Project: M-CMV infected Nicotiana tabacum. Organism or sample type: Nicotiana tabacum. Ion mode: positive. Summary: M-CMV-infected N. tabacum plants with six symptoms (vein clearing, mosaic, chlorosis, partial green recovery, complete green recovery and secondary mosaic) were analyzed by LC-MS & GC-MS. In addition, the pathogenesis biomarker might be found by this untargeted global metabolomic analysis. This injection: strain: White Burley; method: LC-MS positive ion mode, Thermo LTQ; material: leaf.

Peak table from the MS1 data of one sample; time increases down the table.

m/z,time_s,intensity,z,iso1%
210.0,35,2.5e4,-,-
616.2,35,2.5e4,1,62
681.5,35,2.4e4,-,-
622.8,35,2.4e4,-,-
761.0,35,2.3e4,-,-
780.5,35,2.3e4,-,-
497.5,35,2.3e4,-,-
526.3,35,2.3e4,-,-
849.0,35,2.2e4,-,-
725.4,35,2.2e4,-,-
517.2,35,2.2e4,-,-
480.8,35,2.2e4,-,-
296.1,35,2.1e4,-,-
861.3,35,2.1e4,-,-
192.1,35,2.0e4,-,-
624.1,35,1.8e4,-,-
685.7,35,1.7e4,-,-
914.6,35,1.6e4,-,-
284.6,35,1.6e4,-,-
779.8,35,1.6e4,-,-
887.5,35,1.5e4,-,-
239.7,35,1.4e4,-,-
476.5,36,5.5e4,-,-
573.0,36,5.4e4,-,-
575.0,36,5.0e4,-,-
204.0,36,4.4e4,-,-
426.4,36,4.1e4,-,-
631.8,36,3.9e4,-,-
703.4,36,3.8e4,-,-
475.8,36,3.7e4,-,-
687.0,36,3.6e4,-,-
557.1,36,3.6e4,-,-
539.3,36,3.2e4,-,-
690.0,36,3.0e4,-,-
816.9,36,2.9e4,-,-
781.1,36,2.9e4,-,-
531.2,36,2.7e4,-,-
268.0,36,2.7e4,-,-
487.8,36,2.6e4,-,-
593.1,36,2.6e4,1,61
481.2,36,2.6e4,-,-
757.2,36,2.6e4,-,-
645.3,36,2.5e4,-,-
670.3,36,2.5e4,-,-
601.9,36,2.5e4,-,-
458.1,36,2.5e4,-,-
369.6,36,2.5e4,-,-
200.9,36,2.4e4,-,-
646.5,36,2.4e4,-,-
496.3,36,2.4e4,-,-
899.6,36,2.4e4,-,-
538.1,36,2.3e4,-,-
902.7,36,2.2e4,-,-
759.5,36,2.1e4,-,-
852.4,36,2.0e4,-,-
865.3,36,2.0e4,-,-
569.4,36,2.0e4,-,-
734.9,36,1.8e4,-,-
927.9,36,1.7e4,-,-
614.3,36,1.7e4,-,-
344.9,36,1.7e4,-,-
858.7,36,1.6e4,-,-
613.1,36,1.4e4,-,-
205.0,36,5.2e4,-,-
317.2,36,4.0e4,-,-
733.1,36,3.4e4,-,-
383.1,36,2.4e4,-,-
824.6,36,1.7e4,-,-
950.8,36,1.6e4,-,-
744.7,36,1.6e4,-,-
833.2,36,1.4e4,-,-
720.6,36,1.3e4,-,-
497.0,37,2.4e4,-,-
304.6,37,2.4e4,-,-
350.9,37,2.3e4,-,-
302.8,37,2.0e4,-,-
599.1,37,1.7e4,-,-
518.1,37,1.7e4,-,-
515.4,37,1.4e4,-,-
336.9,37,7.4e4,-,-
550.8,37,5.8e4,-,-
466.9,37,5.0e4,-,-
643.0,37,3.3e4,-,-
488.5,37,3.1e4,-,-
582.8,37,2.8e4,-,-
429.0,37,2.8e4,-,-
565.0,37,2.5e4,-,-
238.0,37,2.3e4,-,-
994.5,37,2.0e4,-,-
732.0,37,1.4e4,-,-
404.8,38,7.5e4,-,-
510.8,38,4.5e4,-,-
742.6,38,4.5e4,1,28
756.8,38,4.4e4,-,-
658.8,38,3.6e4,-,-
506.9,38,3.4e4,-,-
407.0,38,3.2e4,-,-
740.7,38,3.2e4,-,-
674.8,38,3.1e4,-,-
694.5,38,2.9e4,-,-
886.4,38,2.6e4,-,-
634.7,38,2.2e4,-,-
565.8,38,2.1e4,-,-
649.8,38,1.9e4,-,-
338.9,38,1.9e4,-,-
944.5,38,1.9e4,-,-
801.6,38,1.7e4,-,-
921.7,38,1.5e4,-,-
572.0,38,1.4e4,-,-
644.8,38,1.4e4,-,-
534.9,38,7.3e4,-,-
618.7,38,7.1e4,1,19
542.2,38,6.7e4,-,-
794.6,38,6.5e4,1,71
546.8,38,6.1e4,-,-
548.7,38,5.1e4,1,38
526.8,38,5.0e4,-,-
796.6,38,4.9e4,1,53
342.9,38,4.8e4,-,-
786.7,38,4.4e4,-,-
700.5,38,4.4e4,1,53
191.0,38,4.3e4,-,-
784.6,38,4.2e4,1,46
711.7,38,4.1e4,-,-
610.6,38,4.1e4,-,-
678.6,38,3.4e4,-,-
594.7,38,3.2e4,-,-
381.0,38,3.2e4,-,-
704.6,38,3.2e4,-,-
716.7,38,3.2e4,-,-
752.7,38,3.1e4,-,-
710.1,38,3.0e4,-,-
758.8,38,2.9e4,-,-
788.8,38,2.9e4,-,-
924.7,38,2.9e4,-,-
870.8,38,2.7e4,-,-
295.0,38,2.6e4,-,-
748.7,38,2.6e4,-,-
964.2,38,2.6e4,1,43
954.7,38,2.5e4,-,-
836.8,38,2.3e4,-,-
956.0,38,2.2e4,1,52
948.0,38,2.1e4,-,-
882.6,38,2.0e4,-,-
581.8,38,1.9e4,-,-
463.1,38,1.9e4,-,-
86.9,38,1.8e4,-,-
952.6,38,1.8e4,-,-
839.6,38,1.6e4,-,-
657.1,38,1.5e4,-,-
937.6,38,1.4e4,-,-
696.0,38,1.4e4,-,-
451.0,38,7.1e4,-,-
524.7,38,6.2e4,-,-
616.7,38,5.8e4,-,-
358.9,38,5.2e4,-,-
702.8,38,5.2e4,-,-
536.9,38,4.7e4,-,-
164.2,38,4.5e4,-,-
600.7,38,3.8e4,-,-
438.9,38,3.6e4,-,-
686.6,38,3.3e4,1,57
620.7,38,3.2e4,-,-
612.7,38,2.8e4,-,-
778.6,38,2.6e4,-,-
513.0,38,2.6e4,-,-
586.8,38,2.5e4,-,-
614.9,38,2.5e4,-,-
861.8,38,2.4e4,1,85
764.4,38,2.4e4,-,-
826.4,38,2.2e4,1,49
767.7,38,2.2e4,-,-
832.6,38,2.1e4,-,-
559.6,38,2.1e4,-,-
846.5,38,1.9e4,1,66
860.5,38,1.9e4,-,-
848.6,38,1.9e4,-,-
454.8,38,1.7e4,-,-
666.9,38,1.7e4,-,-
812.1,38,1.7e4,1,66
109.0,38,1.7e4,-,-
693.7,38,1.7e4,-,-
722.8,38,1.7e4,-,-
708.8,38,1.6e4,-,-
502.8,38,1.6e4,-,-
900.6,38,1.5e4,-,-
912.7,38,1.4e4,-,-
948.5,38,1.4e4,-,-
356.8,39,6.9e4,-,-
285.0,39,5.5e4,-,-
664.7,39,4.6e4,-,-
368.9,39,4.0e4,-,-
432.8,39,3.8e4,-,-
211.0,39,3.6e4,-,-
223.1,39,3.5e4,-,-
156.2,39,3.4e4,-,-
578.9,39,3.2e4,-,-
584.9,39,3.0e4,-,-
580.8,39,2.7e4,-,-
379.0,39,2.7e4,-,-
